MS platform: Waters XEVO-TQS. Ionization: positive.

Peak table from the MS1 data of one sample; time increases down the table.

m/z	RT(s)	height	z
452.763	140	1.5e7	-
181.523	140	1.4e7	-
58.499	140	1.4e7	-
475.876	140	1.3e7	-
475.812	140	1.3e7	-
475.748	140	1.2e7	-
475.940	140	1.2e7	-
181.587	140	1.1e7	-
179.602	140	1.1e7	-
56.001	140	8.7e6	-
56.065	140	8.0e6	-
55.809	140	7.9e6	-
146.366	140	7.4e6	-
55.681	140	7.0e6	-
146.302	140	6.7e6	-
55.745	140	6.7e6	-
476.453	140	5.4e6	-
222.059	140	4.8e6	-
476.389	140	4.5e6	-
60.868	140	4.3e6	-
61.124	140	4.0e6	-
60.740	140	3.9e6	-
221.675	140	3.5e6	-
221.739	140	3.5e6	-
149.824	140	3.4e6	-
184.533	140	3.2e6	-
182.356	140	2.8e6	-
511.474	142	3.1e7	-
511.410	142	2.8e7	-
511.346	142	2.7e7	-
511.218	142	2.7e7	-
511.282	142	2.7e7	-
511.667	142	2.6e7	-
511.603	142	2.6e7	-
511.026	142	2.6e7	-
511.539	142	2.5e7	-
511.090	142	2.5e7	-
511.154	142	2.5e7	-
510.962	142	2.2e7	-
511.731	142	2.1e7	-
511.859	142	2.1e7	-
511.795	142	2.0e7	-
510.898	142	1.9e7	-
511.987	142	1.8e7	-
512.051	142	1.6e7	-
475.620	142	1.5e7	-
512.115	142	1.4e7	-
162.056	142	1.2e7	-
510.834	142	1.2e7	-
512.179	142	1.2e7	-
512.371	142	1.0e7	-
474.788	142	8.9e6	-
512.435	142	8.7e6	-
236.083	142	8.5e6	-
226.477	142	6.8e6	-
512.499	142	6.7e6	-
161.479	142	6.7e6	-
452.699	142	6.6e6	-
476.325	142	5.2e6	-
476.709	142	5.2e6	-
222.187	142	4.5e6	-
268.420	142	3.9e6	-
279.754	142	3.7e6	-
167.243	142	3.6e6	-
167.371	142	3.5e6	-
183.765	142	3.4e6	-
166.859	142	3.1e6	-
226.029	144	9.7e6	-
225.901	144	7.4e6	-
226.542	144	7.1e6	-
225.837	144	6.7e6	-
226.670	144	6.5e6	-
233.457	144	4.9e6	-
197.021	144	3.0e6	-
233.393	144	2.8e6	-
226.221	146	9.8e6	-
166.666	146	4.2e6	-
337.127	146	4.0e6	-
139.962	148	9.6e6	-
140.026	148	9.3e6	-
140.218	148	8.9e6	-
226.285	148	8.9e6	-
225.965	148	8.8e6	-
139.898	148	8.8e6	-
139.642	148	8.7e6	-
226.413	148	8.4e6	-
226.157	148	8.3e6	-
226.349	148	8.0e6	-
139.834	148	7.8e6	-
226.093	148	7.8e6	-
139.770	148	7.8e6	-
225.773	148	7.7e6	-
140.154	148	7.5e6	-
139.577	148	5.9e6	-
140.346	148	4.8e6	-
225.645	148	3.9e6	-
167.051	148	3.9e6	-
189.016	148	3.0e6	-
225.709	150	5.2e6	-
251.003	150	4.1e6	-
